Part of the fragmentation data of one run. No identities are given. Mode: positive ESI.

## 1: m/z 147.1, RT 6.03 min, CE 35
below 15%: 101.1. above 50% of base peak: 130.0.

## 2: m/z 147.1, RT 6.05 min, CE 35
below 15%: 101.0. above 50% of base peak: 130.0.

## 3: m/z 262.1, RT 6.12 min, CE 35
below 15%: 86.9, 245.1. above 50% of base peak: 133.1.

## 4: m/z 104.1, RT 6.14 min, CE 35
below 15%: 88.0. 15-50%: 60.0, 86.0. above 50% of base peak: 87.0.

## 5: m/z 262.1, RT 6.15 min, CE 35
below 15%: 87.0, 245.2. above 50% of base peak: 133.1.

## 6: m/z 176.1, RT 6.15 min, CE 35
above 50% of base peak: 159.1.

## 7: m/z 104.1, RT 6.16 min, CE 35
below 15%: 75.0, 88.0. 15-50%: 60.0, 86.0. above 50% of base peak: 86.9.

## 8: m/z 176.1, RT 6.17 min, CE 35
above 50% of base peak: 159.0.

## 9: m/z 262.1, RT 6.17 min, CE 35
below 15%: 87.1, 244.1, 245.2. above 50% of base peak: 133.0.

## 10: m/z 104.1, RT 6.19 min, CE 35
below 15%: 85.3, 88.0. 15-50%: 60.1, 86.0. above 50% of base peak: 87.0.

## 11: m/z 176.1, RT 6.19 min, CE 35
above 50% of base peak: 159.0.

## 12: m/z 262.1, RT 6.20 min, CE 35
below 15%: 87.0, 244.1, 245.1. above 50% of base peak: 133.1.

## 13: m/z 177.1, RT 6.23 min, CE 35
below 15%: 159.1, 160.1. 15-50%: 60.9. above 50% of base peak: 134.0.

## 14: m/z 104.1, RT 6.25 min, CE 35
below 15%: 57.9. 15-50%: 60.0, 86.0. above 50% of base peak: 86.9.

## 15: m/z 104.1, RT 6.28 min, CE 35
below 15%: 76.0. 15-50%: 59.9, 86.0. above 50% of base peak: 87.0.

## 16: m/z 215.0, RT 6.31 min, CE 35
below 15%: 171.9. 15-50%: 155.0. above 50% of base peak: 99.0.

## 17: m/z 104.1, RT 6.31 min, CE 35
below 15%: 58.0, 76.0. 15-50%: 59.9, 86.0. above 50% of base peak: 87.1.

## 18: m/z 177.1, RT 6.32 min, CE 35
below 15%: 135.0. 15-50%: 60.9. above 50% of base peak: 134.0.

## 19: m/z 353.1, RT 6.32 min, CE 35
below 15%: 134.1. above 50% of base peak: 177.0.

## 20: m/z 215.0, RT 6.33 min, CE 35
below 15%: 172.0. 15-50%: 155.0. above 50% of base peak: 99.0.

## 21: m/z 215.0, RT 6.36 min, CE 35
below 15%: 172.1. 15-50%: 155.0. above 50% of base peak: 98.8.

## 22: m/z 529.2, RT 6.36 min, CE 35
below 15%: 353.5, 371.4, 390.4, 493.5. 15-50%: 352.9, 413.0, 429.2, 510.9. above 50% of base peak: 395.1, 469.1.

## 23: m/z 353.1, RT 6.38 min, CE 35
below 15%: 134.0, 330.2. above 50% of base peak: 177.0.

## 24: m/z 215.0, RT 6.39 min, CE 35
below 15%: 172.0. 15-50%: 154.9. above 50% of base peak: 99.0.

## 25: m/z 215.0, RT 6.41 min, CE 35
below 15%: 172.1. 15-50%: 155.0. above 50% of base peak: 98.9.

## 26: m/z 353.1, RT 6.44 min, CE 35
below 15%: 134.1, 312.4, 330.2. 15-50%: 311.3, 329.0. above 50% of base peak: 177.0.

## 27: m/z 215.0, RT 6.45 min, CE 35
below 15%: 172.0, 197.1, 198.2. 15-50%: 154.9. above 50% of base peak: 98.9.

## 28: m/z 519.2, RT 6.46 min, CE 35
above 50% of base peak: 177.0.

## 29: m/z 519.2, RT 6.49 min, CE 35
below 15%: 356.5. above 50% of base peak: 177.1.

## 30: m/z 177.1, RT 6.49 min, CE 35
15-50%: 60.9. above 50% of base peak: 134.0.

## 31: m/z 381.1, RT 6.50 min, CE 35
below 15%: 205.0, 235.1, 243.3, 261.2, 269.5, 279.0, 321.2, 363.2. above 50% of base peak: 201.0, 219.0.

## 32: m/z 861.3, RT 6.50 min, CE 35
above 50% of base peak: 519.8.

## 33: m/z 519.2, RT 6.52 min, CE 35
above 50% of base peak: 177.1.

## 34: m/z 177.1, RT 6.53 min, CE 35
below 15%: 160.1. 15-50%: 60.9. above 50% of base peak: 134.0.

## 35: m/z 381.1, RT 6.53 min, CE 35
below 15%: 123.2, 159.1, 205.2, 235.4, 241.3, 291.3, 305.5, 320.9. above 50% of base peak: 201.1, 219.1.

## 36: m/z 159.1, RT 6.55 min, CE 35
below 15%: 60.9. above 50% of base peak: 116.0.

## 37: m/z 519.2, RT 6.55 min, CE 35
above 50% of base peak: 177.1.

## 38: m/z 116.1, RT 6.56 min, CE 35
above 50% of base peak: 69.9.

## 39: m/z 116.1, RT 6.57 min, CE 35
below 15%: 71.0, 98.0. above 50% of base peak: 69.9.

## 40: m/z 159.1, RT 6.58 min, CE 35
below 15%: 60.9. above 50% of base peak: 116.1.

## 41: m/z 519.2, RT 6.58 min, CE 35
below 15%: 356.8. above 50% of base peak: 177.0.

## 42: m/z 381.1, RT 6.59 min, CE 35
below 15%: 159.2, 234.4, 239.2, 249.2, 261.2, 318.9, 362.4, 363.1. above 50% of base peak: 201.1, 219.0.

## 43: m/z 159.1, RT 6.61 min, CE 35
below 15%: 60.9. above 50% of base peak: 116.1.

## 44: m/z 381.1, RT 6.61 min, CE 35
below 15%: 146.2, 177.2, 262.6, 300.0, 321.3, 350.8, 361.2, 363.3. above 50% of base peak: 201.0, 219.1.

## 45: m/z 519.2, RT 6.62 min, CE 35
below 15%: 348.2, 501.3. above 50% of base peak: 177.0.

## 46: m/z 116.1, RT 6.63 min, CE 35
above 50% of base peak: 69.9.

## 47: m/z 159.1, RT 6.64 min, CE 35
below 15%: 61.0, 131.1. above 50% of base peak: 116.0.

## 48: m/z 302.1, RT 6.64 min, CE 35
below 15%: 105.0, 132.1, 143.1, 171.0. 15-50%: 123.0, 284.3. above 50% of base peak: 285.0.

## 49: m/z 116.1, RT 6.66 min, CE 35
below 15%: 88.0, 98.1. above 50% of base peak: 69.9.

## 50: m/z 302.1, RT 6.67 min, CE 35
below 15%: 105.0, 132.0, 143.2, 171.0, 220.8. 15-50%: 123.0, 284.2. above 50% of base peak: 284.9.

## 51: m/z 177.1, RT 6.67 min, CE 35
below 15%: 159.0, 160.1, 168.2. 15-50%: 60.9. above 50% of base peak: 134.0.

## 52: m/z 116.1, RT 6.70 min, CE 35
below 15%: 88.0, 98.0, 99.0. above 50% of base peak: 69.9.

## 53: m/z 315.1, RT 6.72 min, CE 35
below 15%: 116.9, 134.9, 200.3, 217.1, 255.1, 269.2, 296.4, 298.3. 15-50%: 297.2. above 50% of base peak: 153.0.

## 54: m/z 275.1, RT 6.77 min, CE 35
below 15%: 94.0, 187.1, 231.1. 15-50%: 152.1. above 50% of base peak: 138.1.

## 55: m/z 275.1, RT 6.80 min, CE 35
below 15%: 94.0, 187.1, 231.1. 15-50%: 152.1. above 50% of base peak: 138.0.

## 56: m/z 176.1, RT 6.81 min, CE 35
below 15%: 71.9, 87.0, 158.1, 159.1. 15-50%: 90.0, 98.0, 132.1. above 50% of base peak: 116.0, 140.1.

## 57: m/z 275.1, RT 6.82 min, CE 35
below 15%: 94.0, 187.2, 231.2. 15-50%: 152.1. above 50% of base peak: 138.0.

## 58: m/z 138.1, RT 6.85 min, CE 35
below 15%: 77.9, 81.2, 92.0, 94.1, 109.1, 117.2, 118.9, 120.1, 121.1. above 50% of base peak: 138.0.

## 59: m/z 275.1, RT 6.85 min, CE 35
below 15%: 94.0, 187.2, 231.1, 257.1. 15-50%: 152.1. above 50% of base peak: 138.1.

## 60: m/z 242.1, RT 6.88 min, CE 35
below 15%: 110.1, 129.2, 152.1, 180.2, 189.1, 197.4, 198.2. 15-50%: 207.0, 225.0. above 50% of base peak: 224.0.

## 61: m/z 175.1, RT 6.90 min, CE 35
below 15%: 60.0, 70.0, 115.1, 116.1, 130.1, 139.8, 158.2. 15-50%: 157.1. above 50% of base peak: 112.0, 129.0.

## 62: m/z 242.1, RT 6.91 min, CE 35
below 15%: 129.1, 180.1, 189.0, 197.3, 198.2. 15-50%: 224.9. above 50% of base peak: 206.9, 224.1.

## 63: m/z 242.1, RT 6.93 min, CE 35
below 15%: 189.1, 198.2. 15-50%: 224.9. above 50% of base peak: 206.9, 224.0.

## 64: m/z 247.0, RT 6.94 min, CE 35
below 15%: 167.1. above 50% of base peak: 229.0.

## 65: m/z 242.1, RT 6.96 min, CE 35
below 15%: 189.1, 198.2. 15-50%: 224.9. above 50% of base peak: 206.9, 224.0.

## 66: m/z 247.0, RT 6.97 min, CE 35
below 15%: 167.1. above 50% of base peak: 229.0.

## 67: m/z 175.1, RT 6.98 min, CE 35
below 15%: 70.0, 113.1, 115.1, 116.1, 130.1, 140.0, 158.2. 15-50%: 157.1. above 50% of base peak: 112.0, 129.0.

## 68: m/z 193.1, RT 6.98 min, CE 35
below 15%: 87.0, 161.0, 165.1, 175.0, 184.2. 15-50%: 129.0. above 50% of base peak: 146.9.

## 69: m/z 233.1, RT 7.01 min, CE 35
below 15%: 205.1, 216.2. 15-50%: 133.1, 139.1, 157.1, 172.1, 173.2, 187.1, 201.1. above 50% of base peak: 215.2.

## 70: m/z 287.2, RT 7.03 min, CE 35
above 50% of base peak: 144.1.

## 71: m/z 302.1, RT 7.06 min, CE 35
below 15%: 266.3, 284.3. 15-50%: 122.1. above 50% of base peak: 140.1.

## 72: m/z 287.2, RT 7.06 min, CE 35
above 50% of base peak: 144.2.

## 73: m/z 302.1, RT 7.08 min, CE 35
below 15%: 266.2, 284.2. 15-50%: 122.1. above 50% of base peak: 140.1.

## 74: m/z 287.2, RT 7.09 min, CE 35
above 50% of base peak: 144.0.

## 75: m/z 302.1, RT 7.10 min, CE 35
below 15%: 212.2, 266.2, 284.2. 15-50%: 122.1. above 50% of base peak: 140.1.

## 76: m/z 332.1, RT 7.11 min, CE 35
below 15%: 108.1, 136.1, 152.1, 170.1. above 50% of base peak: 314.2.

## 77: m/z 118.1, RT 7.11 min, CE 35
above 50% of base peak: 72.0.

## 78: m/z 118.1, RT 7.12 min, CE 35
below 15%: 73.0. above 50% of base peak: 72.0.

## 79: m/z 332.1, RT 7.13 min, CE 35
below 15%: 108.0, 136.1, 152.2, 170.1. above 50% of base peak: 314.3.

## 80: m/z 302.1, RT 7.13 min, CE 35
below 15%: 266.1, 284.2. 15-50%: 122.0. above 50% of base peak: 140.1.

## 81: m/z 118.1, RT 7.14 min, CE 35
below 15%: 73.0. above 50% of base peak: 72.0.

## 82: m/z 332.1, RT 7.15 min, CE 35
below 15%: 108.1, 136.1, 152.2, 170.1. above 50% of base peak: 314.2.

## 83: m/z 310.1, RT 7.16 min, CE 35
below 15%: 146.0, 292.2, 293.1. 15-50%: 164.0, 235.1. above 50% of base peak: 181.1.

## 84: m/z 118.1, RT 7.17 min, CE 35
below 15%: 73.1. above 50% of base peak: 72.0.

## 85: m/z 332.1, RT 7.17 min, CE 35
below 15%: 108.1, 136.0, 152.1, 170.1. above 50% of base peak: 314.2.

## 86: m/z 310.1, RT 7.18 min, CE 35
below 15%: 146.1, 292.1. 15-50%: 164.0, 235.1. above 50% of base peak: 181.0.

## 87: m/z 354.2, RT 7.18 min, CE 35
below 15%: 191.1, 312.3, 330.2, 336.1. above 50% of base peak: 118.0.

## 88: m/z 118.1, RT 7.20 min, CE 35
below 15%: 73.0. above 50% of base peak: 72.0.

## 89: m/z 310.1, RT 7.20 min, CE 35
below 15%: 146.1, 292.2, 293.2. 15-50%: 164.1, 235.1. above 50% of base peak: 181.1.

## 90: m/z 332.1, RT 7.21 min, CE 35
below 15%: 108.1, 136.1, 152.1, 170.1, 203.1. above 50% of base peak: 314.3.

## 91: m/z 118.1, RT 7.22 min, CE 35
below 15%: 73.0. above 50% of base peak: 72.0.

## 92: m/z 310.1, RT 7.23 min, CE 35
below 15%: 146.0, 292.2, 293.3. 15-50%: 164.0, 235.1. above 50% of base peak: 181.0.

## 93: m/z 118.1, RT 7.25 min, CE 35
below 15%: 73.1. above 50% of base peak: 72.0.

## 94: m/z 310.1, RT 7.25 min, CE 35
below 15%: 146.0, 292.1, 293.2. 15-50%: 164.0, 235.2. above 50% of base peak: 181.0.

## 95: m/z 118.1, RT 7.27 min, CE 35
below 15%: 73.0. above 50% of base peak: 72.0.

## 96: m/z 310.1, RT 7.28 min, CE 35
below 15%: 146.0, 292.2, 293.2. 15-50%: 164.0, 235.1. above 50% of base peak: 181.0.

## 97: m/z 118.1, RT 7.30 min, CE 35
below 15%: 73.1. above 50% of base peak: 72.0.

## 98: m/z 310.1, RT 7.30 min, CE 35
below 15%: 146.0, 235.1, 292.1, 293.2. 15-50%: 164.0. above 50% of base peak: 181.0.

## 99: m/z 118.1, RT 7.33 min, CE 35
above 50% of base peak: 72.0.

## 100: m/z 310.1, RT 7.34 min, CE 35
below 15%: 146.0, 292.2, 293.3. 15-50%: 164.0, 235.1. above 50% of base peak: 181.0.

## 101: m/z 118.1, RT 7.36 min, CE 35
above 50% of base peak: 72.0.

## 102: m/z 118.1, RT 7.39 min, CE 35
above 50% of base peak: 72.0.

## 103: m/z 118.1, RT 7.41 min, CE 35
above 50% of base peak: 72.0.

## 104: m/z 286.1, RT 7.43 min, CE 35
below 15%: 107.0, 185.2. above 50% of base peak: 268.9.

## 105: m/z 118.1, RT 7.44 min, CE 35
above 50% of base peak: 72.0.

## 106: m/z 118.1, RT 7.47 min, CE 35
above 50% of base peak: 72.0.

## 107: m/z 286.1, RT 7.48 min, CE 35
below 15%: 185.2. 15-50%: 107.0, 268.4. above 50% of base peak: 269.1.

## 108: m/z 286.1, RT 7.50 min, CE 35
below 15%: 185.2. 15-50%: 107.0. above 50% of base peak: 269.0.

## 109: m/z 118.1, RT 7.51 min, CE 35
above 50% of base peak: 72.0.

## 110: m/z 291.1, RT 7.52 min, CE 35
below 15%: 175.2, 230.1, 247.2, 272.6. 15-50%: 185.1, 231.2, 245.0, 274.2. above 50% of base peak: 129.1, 273.2.

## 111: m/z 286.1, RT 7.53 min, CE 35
15-50%: 107.0, 268.4. above 50% of base peak: 269.1.

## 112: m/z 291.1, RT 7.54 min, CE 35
below 15%: 175.3, 232.1, 262.4. 15-50%: 185.1, 231.1, 245.1, 247.0, 274.3. above 50% of base peak: 129.1, 273.1.

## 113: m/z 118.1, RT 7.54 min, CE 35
above 50% of base peak: 72.0.

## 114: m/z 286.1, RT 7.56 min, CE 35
below 15%: 185.1. 15-50%: 107.0, 268.4. above 50% of base peak: 269.0.

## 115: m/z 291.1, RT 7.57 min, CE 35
below 15%: 175.2, 230.2, 247.2, 250.1, 274.3. 15-50%: 185.2, 231.1, 245.2. above 50% of base peak: 129.0, 273.1.

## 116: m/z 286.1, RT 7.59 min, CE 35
below 15%: 185.2. 15-50%: 107.0, 268.4. above 50% of base peak: 269.1.

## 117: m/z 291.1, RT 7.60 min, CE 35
below 15%: 235.3, 246.9, 248.2, 274.3. 15-50%: 175.2, 185.0, 231.0, 245.0. above 50% of base peak: 129.1, 273.0.

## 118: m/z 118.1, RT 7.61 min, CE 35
above 50% of base peak: 71.9.

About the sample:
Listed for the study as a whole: Medicago truncatula, blank sample
Acquired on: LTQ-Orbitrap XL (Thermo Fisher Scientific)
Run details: treatment: 34S-labeled; organism: Medicago truncatula; tissue: shoot; cultivar: Jemalong A17
Project: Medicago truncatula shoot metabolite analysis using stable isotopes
